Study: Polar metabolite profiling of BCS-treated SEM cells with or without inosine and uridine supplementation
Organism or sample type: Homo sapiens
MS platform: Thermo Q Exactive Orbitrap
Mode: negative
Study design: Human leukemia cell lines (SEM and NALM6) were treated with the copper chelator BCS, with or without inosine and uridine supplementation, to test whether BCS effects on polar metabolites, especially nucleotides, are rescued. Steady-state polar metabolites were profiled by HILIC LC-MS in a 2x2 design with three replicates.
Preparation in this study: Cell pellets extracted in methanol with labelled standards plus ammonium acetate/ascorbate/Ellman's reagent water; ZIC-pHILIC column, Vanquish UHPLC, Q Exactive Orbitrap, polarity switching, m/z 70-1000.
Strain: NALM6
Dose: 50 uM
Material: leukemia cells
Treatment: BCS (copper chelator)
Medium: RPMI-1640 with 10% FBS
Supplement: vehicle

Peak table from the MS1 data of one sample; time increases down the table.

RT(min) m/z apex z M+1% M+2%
13.42 164.029 3.6e4 - - -
13.42 159.067 3.4e4 - - -
13.42 188.021 3.1e4 - - -
13.44 87.009 5.9e5 - - -
13.44 175.019 7.5e4 - - -
13.44 394.944 4.3e4 - - -
13.44 211.019 4.0e4 - - -
13.44 210.034 4.0e4 - - -
13.44 228.014 3.7e4 - - -
13.48 145.016 9.2e5 - - -
13.48 385.042 7.0e4 - - -
13.48 152.048 3.0e4 - - -
13.50 359.026 1.4e5 - - -
13.50 175.034 9.3e4 - - -
13.50 377.037 5.5e4 - - -
13.50 311.880 3.5e4 - - -
13.50 241.218 3.4e4 - - -
13.52 145.015 9.9e5 - - -
13.52 331.031 5.1e5 - - -
13.52 312.008 1.6e5 - - -
13.52 365.994 4.5e4 - - -
13.52 224.907 3.8e4 - - -
13.52 230.987 3.4e4 - - -
13.52 339.992 2.8e4 - - -
13.54 315.000 8.8e4 - - -
13.54 298.914 5.0e4 - - -
13.54 204.914 4.9e4 - - -
13.54 320.896 4.4e4 - - -
13.54 314.006 4.0e4 - - -
13.54 184.026 3.1e4 - - -
13.56 391.052 4.1e4 - - -
13.56 205.000 3.1e4 - - -
13.56 203.057 2.7e4 - - -
13.58 332.034 9.0e4 - - -
13.58 393.031 8.8e4 - - -
13.58 269.030 4.8e4 - - -
13.58 98.956 4.2e4 - - -
13.58 424.054 3.8e4 - - -
13.58 186.990 3.6e4 - - -
13.58 124.009 3.3e4 - - -
13.58 185.119 2.9e4 - - -
13.60 259.009 3.8e5 1 11 -
13.60 287.041 1.0e5 - - -
13.60 229.036 5.3e4 - - -
13.60 395.046 5.2e4 - - -
13.60 197.997 4.2e4 - - -
13.60 174.964 4.1e4 - - -
13.60 311.005 3.7e4 - - -
13.60 178.052 3.3e4 - - -
13.60 108.023 2.9e4 - - -
13.62 273.025 3.0e5 - - -
13.62 370.042 5.5e4 - - -
13.62 220.937 4.4e4 - - -
13.62 155.036 2.9e4 - - -
13.64 394.986 5.5e4 - - -
13.64 401.058 3.5e4 - - -
13.64 428.933 3.1e4 - - -
13.64 127.053 3.0e4 - - -
13.64 200.003 2.8e4 - - -
13.64 265.148 2.5e4 - - -
13.66 336.057 2.3e5 - - -
13.66 175.018 9.1e4 - - -
13.66 479.049 5.5e4 - - -
13.66 157.052 4.2e4 - - -
13.66 173.083 3.6e4 - - -
13.66 225.005 3.4e4 - - -
13.66 216.982 2.9e4 - - -
13.66 305.015 2.5e4 - - -
13.68 347.004 6.5e4 - - -
13.68 140.967 3.7e4 - - -
13.68 138.003 3.4e4 - - -
13.68 130.052 3.1e4 - - -
13.68 183.000 3.1e4 - - -
13.70 128.037 1.3e6 - - -
13.70 380.047 1.0e5 - - -
13.70 162.961 7.3e4 - - -
13.70 537.054 4.2e4 - - -
13.70 156.003 3.8e4 - - -
13.70 403.033 3.7e4 - - -
13.70 463.073 3.6e4 - - -
13.70 274.029 3.6e4 - - -
13.70 329.015 3.1e4 - - -
13.70 90.028 3.1e4 - - -
13.72 285.025 4.4e5 1 14 -
13.72 130.016 5.5e4 - - -
13.72 243.015 3.8e4 - - -
13.72 379.052 3.8e4 - - -
13.72 102.020 3.2e4 - - -
13.72 167.019 3.0e4 - - -
13.72 123.058 2.9e4 - - -
13.72 154.052 2.5e4 - - -
13.74 333.046 2.5e5 1 18 -
13.74 100.012 5.0e4 - - -
13.76 317.015 1.5e5 - - -
13.76 369.008 6.3e4 - - -
13.76 231.051 5.1e4 - - -
13.76 215.014 3.6e4 - - -
13.76 221.082 3.2e4 - - -
13.78 394.944 4.7e4 - - -
13.78 140.984 4.3e4 - - -
